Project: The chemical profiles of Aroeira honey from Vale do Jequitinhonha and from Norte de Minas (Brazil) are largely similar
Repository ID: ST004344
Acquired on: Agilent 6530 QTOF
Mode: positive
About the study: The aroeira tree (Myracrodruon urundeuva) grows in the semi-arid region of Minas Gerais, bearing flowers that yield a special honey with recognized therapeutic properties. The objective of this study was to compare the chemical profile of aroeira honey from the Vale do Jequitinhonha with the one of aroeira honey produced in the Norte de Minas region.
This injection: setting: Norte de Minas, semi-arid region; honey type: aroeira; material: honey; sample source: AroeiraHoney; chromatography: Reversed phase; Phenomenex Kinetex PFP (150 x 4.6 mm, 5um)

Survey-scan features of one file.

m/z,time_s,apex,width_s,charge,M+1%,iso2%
119.089,181,1.1e3,10,-,-,-
460.206,181,1.0e3,3,-,-,-
106.066,181,4.4e3,4,-,-,-
150.078,181,1.9e3,6,-,-,-
149.064,181,1.4e3,5,-,-,-
399.083,181,1.3e3,5,-,-,-
109.945,181,1.3e3,4,-,-,-
125.021,181,1.3e3,17,-,-,-
307.010,181,1.2e3,10,-,-,-
317.085,182,4.8e3,7,-,-,-
333.115,182,4.3e3,5,1,19,-
305.085,182,2.6e3,6,-,-,-
130.993,182,2.3e3,27,-,-,-
202.108,182,1.3e3,15,-,-,-
273.107,182,1.2e3,7,-,-,-
121.029,182,1.8e3,18,-,-,-
239.017,182,1.4e3,12,-,-,-
301.017,182,1.3e3,11,-,-,-
360.156,182,1.2e3,14,-,-,-
294.110,182,1.2e3,8,-,-,-
174.991,183,1.7e3,9,-,-,-
302.088,183,1.4e3,5,-,-,-
287.074,183,1.4e3,10,-,-,-
314.952,183,1.1e3,5,-,-,-
302.147,183,2.3e3,4,-,-,-
292.138,183,1.8e3,6,-,-,-
144.066,184,4.7e3,3,-,-,-
261.096,184,3.0e3,8,-,-,-
146.086,184,2.7e3,4,-,-,-
316.994,184,2.5e3,18,-,-,-
398.201,184,2.1e3,7,-,-,-
205.063,184,1.7e3,8,-,-,-
427.077,184,1.4e3,12,-,-,-
378.177,184,1.1e3,8,-,-,-
377.106,185,2.0e3,5,-,-,-
394.169,185,1.9e3,7,-,-,-
280.995,185,1.2e3,7,-,-,-
263.062,185,1.1e3,3,-,-,-
322.153,185,1.1e3,7,-,-,-
141.958,185,1.2e3,12,-,-,-
114.056,185,1.0e3,11,-,-,-
254.995,186,2.1e3,24,-,-,-
167.024,186,1.5e3,6,-,-,-
212.926,186,1.3e3,14,-,-,-
262.987,186,1.0e3,8,-,-,-
185.006,186,1.1e3,8,-,-,-
316.994,187,2.5e3,25,-,-,-
146.082,187,2.2e3,11,-,-,-
244.943,187,1.6e3,33,-,-,-
110.071,187,1.4e3,16,-,-,-
109.051,187,1.4e3,6,-,-,-
415.074,187,1.4e3,7,-,-,-
332.134,187,1.1e3,11,-,-,-
168.064,187,1.4e3,6,-,-,-
332.130,187,1.3e3,5,-,-,-
129.007,187,1.2e3,6,-,-,-
174.112,187,1.2e3,13,-,-,-
417.046,187,1.2e3,13,-,-,-
101.006,187,1.2e3,6,-,-,-
113.021,187,1.1e3,5,-,-,-
125.071,188,1.9e3,8,-,-,-
298.116,188,1.7e3,8,-,-,-
265.024,188,4.8e3,29,-,-,-
161.065,188,1.8e3,5,-,-,-
144.981,188,1.8e3,40,-,-,-
156.102,188,1.6e3,6,-,-,-
180.975,188,1.4e3,14,-,-,-
120.954,188,1.3e3,10,-,-,-
114.094,188,1.1e3,4,-,-,-
198.114,189,1.7e3,13,-,-,-
249.044,189,1.3e3,9,-,-,-
242.064,189,2.1e3,4,-,-,-
303.069,190,1.5e3,3,-,-,-
114.091,190,1.4e3,9,-,-,-
133.928,190,1.3e3,10,-,-,-
112.992,190,1.1e3,10,-,-,-
129.055,190,1.0e3,3,-,-,-
276.077,190,1.1e3,6,-,-,-
241.027,190,1.1e3,5,-,-,-
207.029,190,1.1e3,5,-,-,-
263.063,190,1.0e3,4,-,-,-
124.040,191,4.3e3,5,-,-,-
240.943,191,2.3e3,48,-,-,-
126.970,191,1.7e3,11,-,-,-
330.089,191,1.1e3,8,-,-,-
109.943,191,1.0e3,4,-,-,-
111.045,191,1.3e3,7,-,-,-
200.129,191,1.2e3,6,-,-,-
155.022,192,2.0e3,4,-,-,-
128.108,192,1.7e3,5,-,-,-
237.154,192,1.1e3,6,-,-,-
149.062,193,1.1e3,5,-,-,-
239.014,193,1.5e3,7,-,-,-
441.298,193,1.4e3,9,-,-,-
174.991,193,1.3e3,43,-,-,-
278.163,193,1.1e3,3,-,-,-
152.071,194,3.9e3,6,-,-,-
305.120,194,1.5e3,5,-,-,-
303.151,194,1.1e3,6,-,-,-
162.076,194,1.8e3,4,-,-,-
